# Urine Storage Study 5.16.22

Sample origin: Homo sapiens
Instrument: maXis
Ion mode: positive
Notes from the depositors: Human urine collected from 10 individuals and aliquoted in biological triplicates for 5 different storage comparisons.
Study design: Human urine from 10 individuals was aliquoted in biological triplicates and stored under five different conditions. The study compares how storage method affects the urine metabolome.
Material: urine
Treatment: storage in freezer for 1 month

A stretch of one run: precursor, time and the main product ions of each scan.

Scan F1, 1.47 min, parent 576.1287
over 20% at m/z 192.0333, 210.0434, 218.0129, 228.0531, 236.0237, 254.0343, 327.1021, 345.1152, 397.0700, 415.0817.
5 to 20% at m/z 105.0337, 174.0240, 237.0276, 255.0346, 272.0435, 353.0782, 371.0935, 398.0710, 416.0834.
up to 5% at m/z 309.0932, 399.0749, 453.0303.

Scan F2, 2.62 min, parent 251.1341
over 20% at m/z 117.0336, 145.0285, 149.0613, 177.0541.
5 to 20% at m/z 89.0390, 134.0362, 135.0455, 146.0324.
up to 5% at m/z 130.0654, 147.0276.

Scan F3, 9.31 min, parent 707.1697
over 20% at m/z 707.1685.
up to 5% at m/z 184.0774, 195.1033, 197.0803, 209.0784, 221.0717, 224.0638, 226.0467, 237.1107, 269.1349, 299.0647, 341.0195, 355.0683, 355.2630, 356.0726, 357.0714, 358.0721, 359.0298, 359.0697, 431.0891, 705.3699.

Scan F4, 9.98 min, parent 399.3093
over 20% at m/z 399.3079.
5 to 20% at m/z 107.0860, 121.0672, 123.0409, 133.0835, 165.0910, 183.0661, 195.0996, 197.0800, 209.0781, 237.1134, 255.1202.

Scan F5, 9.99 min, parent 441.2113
over 20% at m/z 121.0650, 123.0423, 133.0830, 137.0568, 163.0756, 181.0863, 193.0840, 197.0794, 209.0786, 221.1164, 223.0970, 235.1330, 237.1101, 255.1177, 267.1206, 295.1555, 311.1521, 325.1614, 439.2309.

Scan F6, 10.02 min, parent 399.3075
over 20% at m/z 399.3079.
5 to 20% at m/z 121.0636, 123.0419, 137.0565, 165.0916, 179.1099, 193.0857, 209.0767, 338.3403.
up to 5% at m/z 89.0587, 123.0781, 181.0829, 225.0754, 237.1070, 253.1054.

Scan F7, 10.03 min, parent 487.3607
over 20% at m/z 487.3611.
5 to 20% at m/z 133.0848, 181.0835, 197.0790.
up to 5% at m/z 135.0861, 177.0856, 183.1372, 209.0775, 251.1230.

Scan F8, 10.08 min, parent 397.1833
over 20% at m/z 97.0992, 107.0875, 121.0651, 123.0418, 135.1165, 138.0628, 139.0715, 165.0922, 209.0785, 219.1344, 267.1171, 271.1527, 321.3253, 395.2086.

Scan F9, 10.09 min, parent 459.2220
over 20% at m/z 457.3518.
5 to 20% at m/z 123.0431, 137.0583, 181.0836, 183.0631, 197.0807, 211.0944.
up to 5% at m/z 137.0940, 177.0888, 179.1020, 195.0996, 235.1284, 237.1077, 251.1275, 255.1171, 295.1464, 457.2485.

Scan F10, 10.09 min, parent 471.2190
over 20% at m/z 123.0409, 133.0860, 137.0564, 165.0525, 181.0863, 193.0846, 194.0889, 209.0816, 237.1064, 251.1169, 341.1576, 361.2398, 469.2442, 469.3452.

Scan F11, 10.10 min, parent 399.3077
over 20% at m/z 399.3082.
5 to 20% at m/z 121.0636, 123.0415, 137.0561, 209.0763, 211.0949, 237.1107.
up to 5% at m/z 149.1315, 165.0946, 179.0695, 255.1160.

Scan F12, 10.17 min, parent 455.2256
over 20% at m/z 114.0668, 123.0415, 165.0517, 191.0683, 195.0938, 197.0785, 209.0798, 225.0735, 235.1344, 237.1061, 238.1231, 239.1477, 265.1100, 295.1451, 452.2949.

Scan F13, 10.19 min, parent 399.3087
over 20% at m/z 399.3084.
5 to 20% at m/z 97.1021, 121.0639, 123.0415, 177.0874, 179.0687, 209.0758, 211.0964, 237.1082.
up to 5% at m/z 135.1161, 165.0902, 235.0968, 338.3390.

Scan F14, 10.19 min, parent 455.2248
over 20% at m/z 114.0672, 121.0638, 123.0415, 125.0231, 137.0555, 181.0825, 197.0780, 209.0807, 215.0952, 223.0927, 235.1330, 237.1127, 249.1122, 267.1190, 295.1550, 325.1567, 453.3712.

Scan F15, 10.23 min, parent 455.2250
over 20% at m/z 121.0618, 123.0408, 137.0572, 163.0756, 183.0622, 193.0844, 197.0770, 209.0751, 211.0986, 221.0787, 221.1521, 237.1132, 267.1220, 281.0977, 295.1551, 307.1515, 395.2151, 453.2405.

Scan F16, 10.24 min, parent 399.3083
over 20% at m/z 399.3086.
5 to 20% at m/z 121.0634, 123.0428, 137.0585, 139.1122, 155.0671, 165.0492, 165.0908, 197.0794, 209.0791, 211.0942, 221.1118, 255.1196, 267.1207, 397.1782.

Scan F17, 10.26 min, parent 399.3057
over 20% at m/z 399.3106.
5 to 20% at m/z 121.0641, 123.0418, 237.1125, 338.3426.
up to 5% at m/z 97.0662, 139.0764, 165.0878, 181.0854, 207.0991, 253.1019, 267.1205.

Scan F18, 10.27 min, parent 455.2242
over 20% at m/z 123.0414, 153.0930, 179.0669, 179.1016, 181.0843, 193.0800, 197.0767, 209.0744, 225.0767, 237.1062, 453.2117, 455.2270.

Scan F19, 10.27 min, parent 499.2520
over 20% at m/z 123.0422, 133.0844, 137.0581, 141.0941, 165.0544, 181.0844, 193.0871, 195.0996, 197.0750, 209.0826, 236.1414, 239.0931, 251.0925, 251.1253, 283.1185, 291.1600, 295.1591, 349.2380, 367.1762, 497.2369, 497.2951.

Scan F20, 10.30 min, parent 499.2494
over 20% at m/z 123.0438, 137.0571, 177.0907, 179.0679, 181.0829, 195.1036, 209.0774, 223.0942, 235.1280, 237.1109, 239.0886, 249.1509, 253.1076, 253.1390, 255.1181, 267.1211, 277.1402, 295.1539, 311.1436, 497.2407.

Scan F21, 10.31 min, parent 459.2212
over 20% at m/z 123.0422, 457.3502.
5 to 20% at m/z 111.0838, 123.0801, 137.0583, 181.0856, 196.0982, 197.0802, 209.1153, 237.1118, 255.1196, 457.2166.

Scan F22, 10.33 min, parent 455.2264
over 20% at m/z 114.0655, 121.0608, 123.0428, 164.0793, 165.0511, 177.0885, 193.0818, 197.0788, 209.0750, 221.1157, 236.1378, 237.1080, 267.1234, 295.1549, 337.1404, 455.2238.

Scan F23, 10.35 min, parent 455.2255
over 20% at m/z 121.0623, 123.0415, 133.0856, 137.0582, 153.0944, 179.0686, 181.0830, 193.0823, 194.0868, 207.0986, 209.0762, 211.0962, 237.1073, 239.0894, 251.0906, 251.1266, 267.1203, 295.1540, 311.1475, 455.2188.
5 to 20% at m/z 195.1010, 251.1618.

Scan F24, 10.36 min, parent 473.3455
over 20% at m/z 123.0425, 473.3459.
5 to 20% at m/z 114.0660, 193.0832, 471.3227.
up to 5% at m/z 197.0842, 235.1268, 237.1162, 325.1580.

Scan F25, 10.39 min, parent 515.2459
over 20% at m/z 114.0648, 123.0425, 124.0468, 164.0839, 177.0899, 181.0836, 193.0843, 195.0976, 197.0774, 209.0770, 211.0936, 237.1097, 251.1271, 255.1238, 267.1172, 513.2330, 513.2696, 513.3574.
5 to 20% at m/z 133.0871, 137.0956, 181.0493, 208.1059.

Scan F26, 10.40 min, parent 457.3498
over 20% at m/z 123.0422, 457.3490.
5 to 20% at m/z 114.0671, 121.0680, 137.0603, 151.0767, 165.0849, 181.0836, 195.1027, 197.0785, 209.0820, 237.1066, 255.1207, 267.1219, 269.1374, 295.1472, 325.1629, 455.3341.

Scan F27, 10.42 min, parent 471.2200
over 20% at m/z 123.0416, 137.0568, 165.0522, 181.0864, 197.0816, 209.0812, 251.0894, 267.1229, 283.1165, 469.2729, 471.2250.

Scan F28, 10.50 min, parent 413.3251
over 20% at m/z 413.3255.
5 to 20% at m/z 123.0423, 193.0846, 209.0806, 223.0887, 255.1184, 293.1760, 411.2009.

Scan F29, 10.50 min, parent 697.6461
over 20% at m/z 697.6470.
5 to 20% at m/z 123.0420, 137.0560, 237.1102, 337.1615, 381.1908.
up to 5% at m/z 209.0759, 223.0943, 239.0900, 249.1087, 323.1468, 325.1670.

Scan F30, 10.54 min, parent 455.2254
over 20% at m/z 114.0701, 123.0413, 177.0934, 181.0862, 191.0666, 197.0793, 209.0785, 211.0929, 219.1000, 237.1079, 249.1098, 251.1223, 265.1354, 293.1743, 295.1538, 323.1460, 453.2132, 453.2572.

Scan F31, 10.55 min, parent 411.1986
over 20% at m/z 123.0423, 165.0507, 181.0872, 193.0814, 195.1008, 209.0805, 351.1521, 409.1649, 411.2002.

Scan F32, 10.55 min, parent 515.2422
over 20% at m/z 121.0660, 123.0428, 133.0836, 137.0548, 179.0667, 193.0870, 195.0975, 209.0776, 235.0988, 235.1354, 237.1103, 239.1284, 255.1235, 267.1193, 269.1387, 271.1123, 283.1136, 283.2635, 318.7908, 323.1859, 347.1786, 512.5082.

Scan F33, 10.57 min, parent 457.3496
over 20% at m/z 123.0422, 457.3494.
5 to 20% at m/z 181.0826, 209.0797, 237.1097, 311.1472.
up to 5% at m/z 137.0631, 195.1017, 251.1246, 255.1181, 261.1431, 267.1180, 283.1199, 455.3144, 455.3482.

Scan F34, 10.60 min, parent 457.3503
over 20% at m/z 457.3498.
5 to 20% at m/z 123.0417, 193.0807, 197.0785, 237.1066, 251.0924, 455.2255.
up to 5% at m/z 137.0578, 181.0840, 201.1256, 209.0791, 269.1324, 295.1492, 329.1519, 369.7748, 417.3172.

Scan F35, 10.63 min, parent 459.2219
over 20% at m/z 457.3497.
5 to 20% at m/z 123.0433, 163.0781, 181.0858, 197.0779.
up to 5% at m/z 155.0718, 169.0870, 179.0681, 195.1019, 209.0810, 237.1096, 255.1147, 269.1369.

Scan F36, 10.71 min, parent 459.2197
over 20% at m/z 123.0431, 457.3500.
5 to 20% at m/z 137.0562, 177.0878, 179.0657, 183.0623, 213.1093, 221.1136, 223.0926, 237.1081, 255.1184.

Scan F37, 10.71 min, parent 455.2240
over 20% at m/z 123.0423, 125.0204, 137.0571, 179.1050, 181.0856, 193.0830, 197.0782, 209.0787, 237.1092, 250.1168, 267.1208, 295.1483, 323.1473, 455.2223.

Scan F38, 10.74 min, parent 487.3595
over 20% at m/z 487.3589.
5 to 20% at m/z 197.0784.
up to 5% at m/z 114.0665, 123.0424, 137.0580, 209.0753, 223.0919, 233.1900, 237.1097, 238.1124.

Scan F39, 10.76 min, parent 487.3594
over 20% at m/z 487.3604.
5 to 20% at m/z 123.0427, 181.0852, 209.0780, 279.1182.
up to 5% at m/z 197.0766, 223.0907, 237.1076, 283.1131, 485.3982.

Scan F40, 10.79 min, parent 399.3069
over 20% at m/z 399.3063.
5 to 20% at m/z 123.0419, 137.0598, 165.0537, 209.0761, 211.0919, 237.1087, 255.1184.
up to 5% at m/z 89.0642, 183.0634, 235.1296.

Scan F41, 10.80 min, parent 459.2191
over 20% at m/z 457.3495.
5 to 20% at m/z 123.0416, 137.0555, 251.1264, 255.1245.

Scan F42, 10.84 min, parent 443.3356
over 20% at m/z 443.3353.
5 to 20% at m/z 123.0407, 237.1118.
up to 5% at m/z 121.0670, 165.0900, 179.0697, 181.0848, 183.0654, 193.0794, 195.0997, 209.0775, 239.0875, 269.1325, 295.1500, 441.2235.

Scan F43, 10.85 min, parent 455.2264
over 20% at m/z 123.0409, 179.0676, 181.0837, 183.0618, 193.0859, 197.0809, 209.0796, 235.1324, 239.0939, 251.1270, 253.1109, 267.1218, 281.1336, 295.1154, 295.1540, 323.1543, 453.2060.

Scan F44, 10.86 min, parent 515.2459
over 20% at m/z 89.0602, 123.0415, 123.0839, 133.0845, 137.0575, 163.0736, 179.0669, 181.0822, 193.0835, 195.1000, 197.0792, 209.0810, 211.0913, 237.1090, 255.1206, 283.1116, 283.2648, 303.1570, 311.1576, 367.1723, 513.3467, 513.4407.

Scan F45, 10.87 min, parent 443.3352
over 20% at m/z 443.3349.
5 to 20% at m/z 123.0426, 183.0663, 251.1245.
up to 5% at m/z 121.0633, 137.0574, 165.0906, 179.1051, 193.0865, 197.0788, 209.0787, 255.1203, 295.1503, 311.1479, 369.1931, 441.2069, 441.2385.

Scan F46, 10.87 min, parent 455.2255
over 20% at m/z 123.0441, 137.0580, 163.0740, 179.0629, 181.0862, 195.1000, 197.0799, 209.0794, 221.1177, 223.0926, 237.1132, 251.0929, 267.1198, 295.1486, 323.1501, 453.2248, 453.3492.

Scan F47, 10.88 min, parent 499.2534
over 20% at m/z 121.0649, 123.0418, 137.0581, 165.0535, 181.0795, 193.0836, 209.0789, 211.0927, 223.0956, 237.1104, 239.0877, 253.1021, 253.1440, 255.1212, 265.1437, 293.1375, 295.1500, 311.1463, 497.2226, 497.2648.

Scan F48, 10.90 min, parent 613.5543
over 20% at m/z 611.5243, 613.5564.
5 to 20% at m/z 181.0844, 197.0801.
up to 5% at m/z 123.0442, 177.0883, 177.1139, 179.0713, 195.0956, 209.0744, 237.1094, 251.1309, 255.1251, 309.1761, 325.1649, 369.1855, 611.3496.

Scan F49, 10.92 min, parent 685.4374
over 20% at m/z 685.4373.

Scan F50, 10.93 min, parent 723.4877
over 20% at m/z 495.2671, 551.3309, 607.3936, 685.4379, 686.4413.
5 to 20% at m/z 496.2689, 552.3350, 608.3964, 663.4567, 664.4587.
up to 5% at m/z 439.2042, 687.4421.

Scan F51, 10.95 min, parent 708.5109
over 20% at m/z 495.2652, 496.2703, 551.3272, 552.3302, 607.3901, 608.3968, 663.4539, 664.4576.
5 to 20% at m/z 123.0425, 223.0946, 237.1104, 439.2040, 609.3929, 708.5123.
up to 5% at m/z 137.0573, 211.0947, 267.1161, 327.0767, 440.2055, 497.2702, 553.3331, 665.4418.

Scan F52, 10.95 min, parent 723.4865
over 20% at m/z 495.2670, 607.3929, 685.4346, 686.4375.
5 to 20% at m/z 439.2032, 496.2717, 551.3275, 552.3367, 608.3950, 663.4527, 664.4543.

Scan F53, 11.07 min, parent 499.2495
over 20% at m/z 123.0409, 123.0789, 137.0565, 164.0843, 165.0543, 169.0502, 179.0630, 181.0813, 182.0864, 183.0629, 193.0832, 197.0827, 209.0787, 237.1103, 293.1826, 295.1489, 497.2306, 497.3079, 499.2477.

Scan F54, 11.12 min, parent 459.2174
over 20% at m/z 457.3467.
5 to 20% at m/z 123.0402, 124.0502, 197.0831, 269.1351, 457.2357, 457.2730.
up to 5% at m/z 206.0882, 237.1112, 251.1233, 255.1240, 457.2015.

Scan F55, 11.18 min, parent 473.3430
over 20% at m/z 473.3463.
5 to 20% at m/z 123.0418, 137.0568, 195.1016, 197.0768, 209.0768, 237.1129, 329.1550, 471.3219, 471.3633.

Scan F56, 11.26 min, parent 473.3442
over 20% at m/z 473.3442.
5 to 20% at m/z 181.0824, 197.0766, 209.0802, 213.0968, 471.2598, 471.3276.
up to 5% at m/z 281.1362.

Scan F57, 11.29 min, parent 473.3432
over 20% at m/z 473.3461.
5 to 20% at m/z 123.0414, 181.0877, 193.0824, 195.1023, 209.0776, 267.1230, 471.3291.

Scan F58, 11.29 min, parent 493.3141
over 20% at m/z 493.3135.
5 to 20% at m/z 123.0426, 124.0459, 181.0855, 197.0752, 209.0815, 263.1257, 267.1181, 279.1154, 295.1522, 335.1494, 491.3215.

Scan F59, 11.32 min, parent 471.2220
over 20% at m/z 123.0424, 125.0236, 137.0595, 165.0543, 181.0833, 197.0777, 209.0781, 237.1124, 281.1336, 469.2395, 469.3499.

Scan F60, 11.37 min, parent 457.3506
over 20% at m/z 123.0424, 457.3494.
5 to 20% at m/z 137.0569, 139.0763, 181.0854, 209.0765, 223.0926, 235.1350, 329.1545, 455.2231, 455.3341.
up to 5% at m/z 237.1103.

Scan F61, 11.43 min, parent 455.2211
over 20% at m/z 123.0411, 169.0418, 193.0820, 197.0812, 207.0993, 235.1263, 237.1078, 251.1248, 253.1077, 267.1208, 293.1327, 295.1572, 453.2029.

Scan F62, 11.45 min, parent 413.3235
over 20% at m/z 413.3208.
5 to 20% at m/z 123.0427, 179.1045, 181.0848, 209.0731, 221.1213, 251.0877, 267.1214, 295.1499, 309.1245, 325.1637, 411.1977.

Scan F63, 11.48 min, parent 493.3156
over 20% at m/z 493.3111.
5 to 20% at m/z 121.0646, 123.0419, 163.0768, 181.0876, 197.0781, 209.0807, 235.0932, 295.1537, 325.1580, 351.1455, 363.1718, 491.2915, 491.3299.
